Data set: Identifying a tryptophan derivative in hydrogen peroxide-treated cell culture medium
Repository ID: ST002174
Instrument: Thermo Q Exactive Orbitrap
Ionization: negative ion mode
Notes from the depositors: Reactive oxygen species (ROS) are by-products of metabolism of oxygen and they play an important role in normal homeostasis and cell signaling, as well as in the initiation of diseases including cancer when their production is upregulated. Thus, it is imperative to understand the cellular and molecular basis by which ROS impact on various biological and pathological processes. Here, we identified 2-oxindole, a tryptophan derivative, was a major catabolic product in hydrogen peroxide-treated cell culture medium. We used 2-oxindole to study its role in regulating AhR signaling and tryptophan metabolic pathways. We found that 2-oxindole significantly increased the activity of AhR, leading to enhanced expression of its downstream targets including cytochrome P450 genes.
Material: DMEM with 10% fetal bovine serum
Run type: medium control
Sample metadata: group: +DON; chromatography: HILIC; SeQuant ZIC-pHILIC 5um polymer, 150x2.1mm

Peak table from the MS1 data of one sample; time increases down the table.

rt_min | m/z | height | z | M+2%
0.59 | 134.059 | 1.4e5 | - | -
0.61 | 133.040 | 2.0e5 | - | -
0.61 | 176.057 | 2.0e5 | - | -
0.61 | 140.046 | 1.7e5 | - | -
0.61 | 143.035 | 1.7e5 | - | -
0.61 | 119.024 | 1.6e5 | - | -
0.61 | 89.013 | 1.4e5 | - | -
0.61 | 149.082 | 1.3e5 | - | -
0.61 | 117.045 | 1.2e5 | - | -
0.61 | 205.073 | 1.1e5 | - | -
0.61 | 137.054 | 9.6e4 | - | -
0.61 | 240.089 | 8.0e4 | - | -
0.61 | 119.043 | 7.8e4 | - | -
0.61 | 126.066 | 7.2e4 | - | -
0.61 | 219.088 | 6.9e4 | - | -
0.61 | 203.057 | 6.9e4 | - | -
0.61 | 173.057 | 6.7e4 | - | -
0.61 | 190.081 | 6.5e4 | - | -
0.61 | 109.060 | 5.3e4 | - | -
0.61 | 85.040 | 5.0e4 | - | -
0.61 | 186.067 | 4.5e4 | - | -
0.61 | 149.035 | 4.4e4 | - | -
0.61 | 222.063 | 4.2e4 | - | -
0.61 | 186.086 | 4.1e4 | - | -
0.61 | 290.116 | 4.1e4 | - | -
0.61 | 129.045 | 4.0e4 | - | -
0.61 | 163.081 | 3.5e4 | - | -
0.61 | 103.029 | 3.5e4 | - | -
0.61 | 97.051 | 3.5e4 | - | -
0.61 | 231.088 | 3.5e4 | - | -
0.61 | 305.127 | 3.2e4 | - | -
0.61 | 102.009 | 2.6e4 | - | -
0.61 | 192.052 | 2.3e4 | - | -
0.64 | 213.097 | 2.9e4 | - | -
0.69 | 265.121 | 4.3e4 | - | -
0.69 | 118.004 | 3.9e4 | - | -
0.69 | 238.109 | 3.3e4 | - | -
0.69 | 211.081 | 3.3e4 | - | -
0.69 | 245.079 | 3.2e4 | - | -
0.69 | 134.972 | 3.2e4 | - | -
0.69 | 113.060 | 2.8e4 | - | -
0.69 | 265.096 | 2.8e4 | - | -
0.69 | 155.082 | 2.5e4 | - | -
0.71 | 250.036 | 3.3e4 | - | -
0.71 | 236.079 | 2.7e4 | - | -
0.71 | 154.941 | 2.7e4 | - | -
0.71 | 336.899 | 2.6e4 | - | -
0.71 | 134.048 | 2.2e4 | - | -
0.73 | 134.054 | 1.2e5 | - | -
0.73 | 91.039 | 1.1e5 | - | -
0.73 | 250.084 | 6.7e4 | - | -
0.73 | 241.120 | 6.2e4 | - | -
0.73 | 123.038 | 5.8e4 | - | -
0.73 | 166.098 | 5.0e4 | - | -
0.73 | 141.020 | 4.8e4 | - | -
0.73 | 194.093 | 4.4e4 | - | -
0.73 | 280.095 | 3.9e4 | - | -
0.73 | 189.041 | 3.8e4 | - | -
0.73 | 236.094 | 3.7e4 | - | -
0.73 | 178.098 | 3.6e4 | - | -
0.73 | 209.058 | 3.4e4 | - | -
0.73 | 136.014 | 3.3e4 | - | -
0.73 | 220.936 | 3.1e4 | - | -
0.73 | 166.072 | 2.9e4 | - | -
0.73 | 202.081 | 2.8e4 | - | -
0.73 | 109.022 | 2.7e4 | - | -
0.73 | 160.949 | 2.6e4 | - | -
0.73 | 168.041 | 2.4e4 | - | -
0.73 | 150.041 | 2.3e4 | - | -
0.73 | 72.992 | 2.2e4 | - | -
0.75 | 106.021 | 2.2e5 | - | -
0.77 | 92.013 | 2.5e4 | - | -
0.77 | 108.027 | 2.4e4 | - | -
0.77 | 125.899 | 2.3e4 | - | -
0.77 | 136.070 | 2.2e4 | - | -
0.80 | 230.104 | 1.9e5 | - | -
0.80 | 187.081 | 1.4e5 | - | -
0.80 | 132.019 | 7.5e4 | - | -
0.80 | 247.095 | 2.8e4 | - | -
0.80 | 126.055 | 2.7e4 | - | -
0.82 | 192.088 | 9.9e4 | - | -
0.82 | 195.088 | 4.8e4 | - | -
0.82 | 183.052 | 4.2e4 | - | -
0.82 | 156.031 | 3.8e4 | - | -
0.86 | 166.081 | 3.0e4 | - | -
0.86 | 229.120 | 2.7e4 | - | -
0.88 | 105.981 | 6.6e4 | - | -
0.91 | 98.035 | 1.9e5 | - | -
0.91 | 153.077 | 5.0e4 | - | -
0.91 | 227.202 | 2.4e4 | - | -
0.93 | 137.046 | 2.3e5 | - | -
0.93 | 227.105 | 1.8e5 | - | -
0.93 | 132.039 | 1.5e5 | - | -
0.93 | 138.030 | 1.4e5 | - | -
0.93 | 241.084 | 1.4e5 | - | -
0.93 | 159.030 | 1.3e5 | - | -
0.93 | 84.027 | 1.3e5 | - | -
0.93 | 109.051 | 1.2e5 | - | -
0.93 | 92.032 | 1.1e5 | - | -
0.93 | 231.100 | 1.1e5 | - | -
0.93 | 123.030 | 1.1e5 | - | -
0.93 | 154.061 | 1.0e5 | - | -
0.93 | 158.035 | 8.5e4 | - | -
0.93 | 232.084 | 8.2e4 | - | -
0.93 | 126.030 | 7.7e4 | - | -
0.93 | 227.068 | 7.5e4 | - | -
0.93 | 234.099 | 7.3e4 | - | -
0.93 | 170.071 | 6.3e4 | - | -
0.93 | 181.051 | 6.0e4 | - | -
0.93 | 203.076 | 5.9e4 | - | -
0.93 | 228.100 | 5.8e4 | - | -
0.93 | 206.104 | 5.3e4 | - | -
0.93 | 273.111 | 5.0e4 | - | -
0.93 | 108.047 | 4.7e4 | - | -
0.93 | 123.056 | 4.7e4 | - | -
0.93 | 112.059 | 4.3e4 | - | -
0.93 | 125.046 | 4.0e4 | - | -
0.93 | 308.127 | 3.7e4 | - | -
0.93 | 256.120 | 3.6e4 | - | -
0.93 | 100.003 | 3.4e4 | - | -
0.93 | 254.079 | 3.4e4 | - | -
0.93 | 192.096 | 3.4e4 | - | -
0.93 | 205.092 | 3.1e4 | - | -
0.93 | 248.115 | 3.0e4 | - | -
0.93 | 166.073 | 3.0e4 | - | -
0.93 | 91.013 | 2.9e4 | - | -
0.93 | 268.132 | 2.9e4 | - | -
0.93 | 182.093 | 2.8e4 | - | -
0.93 | 184.070 | 2.8e4 | - | -
0.93 | 905.076 | 2.7e4 | - | -
0.93 | 267.111 | 2.7e4 | - | -
0.93 | 150.077 | 2.6e4 | - | -
0.95 | 154.946 | 3.9e4 | - | -
0.95 | 154.941 | 3.0e4 | - | -
0.95 | 233.154 | 2.4e4 | - | -
0.97 | 271.095 | 3.8e4 | - | -
0.97 | 125.899 | 3.3e4 | - | -
0.97 | 134.048 | 2.2e4 | - | -
1.00 | 135.075 | 3.9e4 | - | -
1.00 | 139.974 | 3.1e4 | - | -
1.02 | 135.030 | 2.4e5 | - | -
1.02 | 104.024 | 2.2e5 | - | -
1.02 | 93.008 | 2.1e5 | - | -
1.02 | 174.066 | 2.1e5 | - | -
1.02 | 166.061 | 1.8e5 | - | -
1.02 | 187.073 | 1.8e5 | - | -
1.02 | 143.035 | 1.8e5 | - | -
1.02 | 106.021 | 1.8e5 | - | -
1.02 | 176.082 | 1.7e5 | - | -
1.02 | 67.029 | 1.6e5 | - | -
1.02 | 169.051 | 1.6e5 | - | -
1.02 | 123.066 | 1.6e5 | - | -
1.02 | 164.057 | 1.6e5 | - | -
1.02 | 200.057 | 1.5e5 | - | -
1.02 | 119.035 | 1.5e5 | - | -
1.02 | 155.035 | 1.5e5 | - | -
1.02 | 146.046 | 1.4e5 | - | -
1.02 | 94.040 | 1.4e5 | - | -
1.02 | 164.046 | 1.3e5 | - | -
1.02 | 178.073 | 1.2e5 | - | -
1.02 | 80.024 | 1.2e5 | - | -
1.02 | 170.046 | 1.2e5 | - | -
1.02 | 178.061 | 1.1e5 | - | -
1.02 | 199.062 | 1.1e5 | - | -
1.02 | 197.057 | 1.0e5 | - | -
1.02 | 269.116 | 9.6e4 | - | -
1.02 | 220.084 | 9.4e4 | - | -
1.02 | 115.029 | 9.2e4 | - | -
1.02 | 79.029 | 8.4e4 | - | -
1.02 | 168.077 | 8.2e4 | - | -
1.02 | 185.046 | 8.1e4 | - | -
1.02 | 278.116 | 7.9e4 | - | -
1.02 | 132.030 | 7.1e4 | - | -
1.02 | 188.082 | 7.1e4 | - | -
1.02 | 195.067 | 6.4e4 | - | -
1.02 | 212.057 | 6.1e4 | - | -
1.02 | 246.099 | 5.9e4 | - | -
1.02 | 83.038 | 5.4e4 | - | -
1.02 | 192.077 | 5.3e4 | - | -
1.02 | 276.100 | 4.8e4 | - | -
1.02 | 254.105 | 4.5e4 | - | -
1.02 | 132.083 | 4.0e4 | - | -
1.02 | 235.073 | 4.0e4 | - | -
1.02 | 205.084 | 3.9e4 | - | -
1.02 | 96.032 | 3.8e4 | - | -
1.02 | 242.079 | 3.7e4 | - | -
1.02 | 77.013 | 3.4e4 | - | -
1.02 | 87.019 | 3.3e4 | - | -
1.02 | 145.083 | 2.9e4 | - | -
1.02 | 244.103 | 2.8e4 | - | -
1.04 | 120.043 | 6.3e4 | - | -
1.04 | 280.132 | 4.2e4 | - | -
1.06 | 185.118 | 3.1e4 | - | -
1.08 | 105.059 | 1.3e5 | - | -
1.08 | 251.105 | 1.1e5 | - | -
1.08 | 95.060 | 1.0e5 | - | -
1.08 | 115.050 | 9.9e4 | - | -
1.08 | 141.066 | 9.4e4 | - | -
1.08 | 207.088 | 8.6e4 | - | -
1.08 | 264.100 | 8.4e4 | - | -
1.08 | 270.111 | 7.8e4 | - | -
1.08 | 253.121 | 6.5e4 | - | -
1.08 | 298.914 | 6.4e4 | - | -
1.08 | 244.120 | 5.5e4 | - | -
1.08 | 230.068 | 5.1e4 | - | -
1.08 | 244.084 | 4.4e4 | - | -
1.08 | 217.109 | 4.3e4 | - | -
1.08 | 271.131 | 4.1e4 | - | -
1.08 | 309.122 | 4.0e4 | - | -
1.08 | 242.116 | 3.9e4 | - | -
1.08 | 260.115 | 3.9e4 | - | -
1.08 | 244.095 | 3.7e4 | - | -
1.08 | 276.932 | 3.6e4 | - | -
1.08 | 236.094 | 3.5e4 | - | -
1.08 | 112.014 | 3.3e4 | - | -
1.08 | 161.054 | 3.1e4 | - | -
1.08 | 628.528 | 2.9e4 | - | -
1.08 | 165.085 | 2.9e4 | - | -
1.08 | 212.076 | 2.8e4 | - | -
1.11 | 201.089 | 1.9e5 | - | -
1.11 | 108.032 | 1.8e5 | - | -
1.11 | 139.061 | 1.2e5 | - | -
1.11 | 179.057 | 1.1e5 | - | -
1.11 | 160.070 | 1.1e5 | - | -
1.11 | 181.072 | 7.4e4 | - | -
1.11 | 226.109 | 6.5e4 | - | -
1.11 | 124.059 | 6.5e4 | - | -
1.11 | 226.092 | 4.9e4 | - | -
1.11 | 284.127 | 4.5e4 | - | -
1.11 | 291.111 | 4.2e4 | - | -
1.11 | 132.032 | 3.0e4 | - | -
1.11 | 91.013 | 2.8e4 | - | -
1.11 | 265.096 | 2.7e4 | - | -
1.13 | 160.087 | 6.0e4 | - | -
1.13 | 188.065 | 3.9e4 | - | -
1.15 | 94.004 | 9.6e4 | - | -
1.17 | 107.056 | 1.3e5 | - | -
1.17 | 96.019 | 5.4e4 | - | -
1.17 | 162.041 | 5.2e4 | - | -
1.19 | 91.039 | 8.6e4 | - | -
1.19 | 217.092 | 4.0e4 | - | -
1.19 | 97.003 | 3.1e4 | - | -
1.19 | 109.022 | 2.6e4 | - | -
1.19 | 122.048 | 2.5e4 | - | -
1.21 | 147.030 | 1.5e5 | - | -
1.21 | 142.040 | 1.4e5 | - | -
1.21 | 149.054 | 1.1e5 | - | -
1.21 | 257.116 | 1.1e5 | - | -
1.21 | 121.052 | 1.1e5 | - | -
1.21 | 93.045 | 7.0e4 | - | -
1.21 | 176.065 | 6.9e4 | - | -
1.21 | 153.066 | 6.3e4 | - | -
1.21 | 205.109 | 5.5e4 | - | -
1.21 | 135.019 | 5.3e4 | - | -
1.21 | 258.111 | 5.3e4 | - | -
1.21 | 150.049 | 5.0e4 | - | -
1.21 | 109.019 | 5.0e4 | - | -
1.21 | 279.111 | 4.8e4 | - | -
1.21 | 227.200 | 3.8e4 | - | -
1.21 | 145.019 | 3.6e4 | - | -
1.21 | 91.013 | 3.2e4 | - | -
1.21 | 224.069 | 3.1e4 | - | -
1.21 | 127.014 | 2.3e4 | - | -
1.21 | 141.030 | 2.2e4 | - | -
1.26 | 188.939 | 8.6e4 | - | -
1.26 | 154.086 | 2.9e4 | - | -
1.26 | 220.936 | 2.8e4 | - | -
1.26 | 256.236 | 2.6e4 | - | -
1.28 | 293.127 | 3.5e4 | - | -
1.28 | 165.066 | 3.0e4 | - | -
1.28 | 172.087 | 2.8e4 | - | -
1.28 | 166.081 | 2.6e4 | - | -
1.30 | 228.089 | 2.4e5 | - | -
1.30 | 211.073 | 2.4e5 | - | -
1.30 | 158.071 | 2.2e5 | - | -
1.30 | 237.089 | 2.0e5 | - | -
1.30 | 107.055 | 1.8e5 | - | -
1.30 | 189.089 | 1.8e5 | - | -
1.30 | 255.100 | 1.6e5 | - | -
1.30 | 223.073 | 1.4e5 | - | -
1.30 | 224.094 | 1.3e5 | - | -
1.30 | 180.077 | 1.1e5 | - | -
1.30 | 266.116 | 1.1e5 | - | -
1.30 | 240.100 | 1.0e5 | - | -
1.30 | 215.105 | 9.5e4 | - | -
1.30 | 215.068 | 8.4e4 | - | -
1.30 | 206.068 | 7.4e4 | - | -
1.30 | 185.057 | 7.3e4 | - | -
1.30 | 176.046 | 7.2e4 | - | -
1.30 | 267.100 | 6.8e4 | - | -
1.30 | 202.109 | 6.3e4 | - | -
1.30 | 145.059 | 5.9e4 | - | -
1.30 | 191.076 | 5.6e4 | - | -
1.30 | 253.084 | 5.5e4 | - | -
1.30 | 83.043 | 5.4e4 | - | -
1.30 | 185.070 | 4.8e4 | - | -
1.30 | 132.083 | 4.5e4 | - | -
1.30 | 263.105 | 3.8e4 | - | -
1.30 | 192.052 | 3.7e4 | - | -
1.30 | 118.004 | 3.7e4 | - | -
1.30 | 102.009 | 3.4e4 | - | -
1.30 | 186.086 | 3.3e4 | - | -
1.30 | 219.099 | 3.3e4 | - | -
1.30 | 231.088 | 2.8e4 | - | -
1.30 | 261.111 | 2.5e4 | - | -
1.30 | 229.120 | 2.4e4 | - | -
1.32 | 336.899 | 4.2e4 | - | -
1.32 | 125.899 | 3.7e4 | - | -
1.32 | 131.070 | 2.7e4 | - | -
1.32 | 185.118 | 2.7e4 | - | -
1.32 | 283.131 | 2.6e4 | - | -
1.37 | 108.027 | 2.7e4 | - | -
1.39 | 122.054 | 7.8e4 | - | -
1.39 | 267.111 | 3.3e4 | - | -
1.39 | 215.076 | 3.2e4 | - | -
1.39 | 163.081 | 2.9e4 | - | -
1.39 | 134.048 | 2.5e4 | - | -
1.41 | 83.038 | 4.8e4 | - | -
1.43 | 107.016 | 9.1e4 | - | -
1.48 | 218.104 | 1.6e5 | - | -
1.48 | 152.082 | 1.1e5 | - | -
1.48 | 158.054 | 1.1e5 | - | -
1.48 | 147.055 | 8.6e4 | - | -
1.48 | 179.093 | 8.1e4 | - | -
1.48 | 199.081 | 7.1e4 | - | -
1.48 | 203.068 | 5.7e4 | - | -
1.48 | 83.038 | 5.7e4 | - | -
1.48 | 109.060 | 4.6e4 | - | -
1.48 | 236.079 | 3.7e4 | - | -
1.48 | 294.111 | 3.5e4 | - | -
1.48 | 168.041 | 2.9e4 | - | -
1.48 | 109.019 | 2.9e4 | - | -
1.48 | 240.108 | 2.6e4 | - | -
1.48 | 182.093 | 2.5e4 | - | -
1.48 | 205.092 | 2.4e4 | - | -
1.48 | 244.103 | 2.3e4 | - | -
1.48 | 231.108 | 2.3e4 | - | -
1.48 | 214.084 | 2.3e4 | - | -
1.48 | 162.049 | 2.3e4 | - | -
1.48 | 131.062 | 2.2e4 | - | -
1.48 | 100.003 | 2.1e4 | - | -
1.51 | 252.100 | 2.0e5 | - | -
1.51 | 229.084 | 1.8e5 | - | -
1.51 | 226.084 | 1.1e5 | - | -
1.51 | 172.070 | 1.1e5 | - | -
1.51 | 176.093 | 7.8e4 | - | -
1.51 | 106.099 | 7.6e4 | - | -
1.51 | 206.046 | 6.4e4 | - | -
1.51 | 214.092 | 6.0e4 | - | -
1.51 | 256.095 | 5.7e4 | - | -
1.51 | 254.116 | 5.5e4 | - | -
1.51 | 147.075 | 4.6e4 | - | -
1.51 | 247.095 | 3.8e4 | - | -
1.51 | 239.068 | 3.8e4 | - | -
1.51 | 221.104 | 3.4e4 | - | -
1.51 | 238.109 | 3.1e4 | - | -
1.51 | 150.077 | 3.0e4 | - | -
1.51 | 271.095 | 2.9e4 | - | -
1.51 | 106.000 | 2.9e4 | - | -
1.51 | 226.058 | 2.7e4 | - | -
1.51 | 113.023 | 2.7e4 | - | -
1.51 | 111.044 | 2.4e4 | - | -
1.51 | 145.015 | 2.3e4 | - | -
1.51 | 194.093 | 2.1e4 | - | -
1.53 | 120.057 | 7.0e4 | - | -
1.53 | 99.044 | 2.5e4 | - | -
1.55 | 122.024 | 2.5e4 | - | -
1.57 | 233.154 | 2.8e4 | - | -
1.57 | 309.122 | 2.7e4 | - | -
1.60 | 94.963 | 3.0e4 | - | -
1.62 | 336.899 | 4.6e4 | - | -
1.62 | 271.131 | 3.5e4 | - | -
1.62 | 260.115 | 3.2e4 | - | -
1.62 | 150.041 | 2.6e4 | - | -
1.62 | 198.041 | 2.6e4 | - | -
1.64 | 258.921 | 5.2e4 | - | -
1.64 | 276.932 | 3.6e4 | - | -
1.64 | 220.936 | 3.2e4 | - | -
1.64 | 125.899 | 3.1e4 | - | -
1.64 | 139.974 | 2.7e4 | - | -
1.64 | 131.070 | 2.5e4 | - | -
1.66 | 105.981 | 5.1e4 | - | -
1.66 | 175.081 | 2.6e4 | - | -
1.66 | 256.120 | 2.4e4 | - | -
1.66 | 141.029 | 2.3e4 | - | -
1.68 | 184.967 | 5.1e4 | - | -
1.68 | 134.972 | 3.9e4 | - | -
1.68 | 358.881 | 2.9e4 | - | -
1.68 | 160.948 | 2.6e4 | - | -
1.68 | 905.078 | 2.5e4 | - | -
1.68 | 117.055 | 2.4e4 | - | -
1.71 | 145.083 | 2.5e4 | - | -
1.71 | 159.050 | 2.4e4 | - | -
1.73 | 122.966 | 8.6e4 | - | -
1.73 | 170.996 | 3.5e4 | - | -
1.73 | 149.047 | 3.0e4 | - | -
1.73 | 236.079 | 2.6e4 | - | -
1.76 | 224.069 | 3.2e4 | - | -
1.76 | 227.201 | 2.4e4 | - | -
1.78 | 85.998 | 5.0e4 | - | -
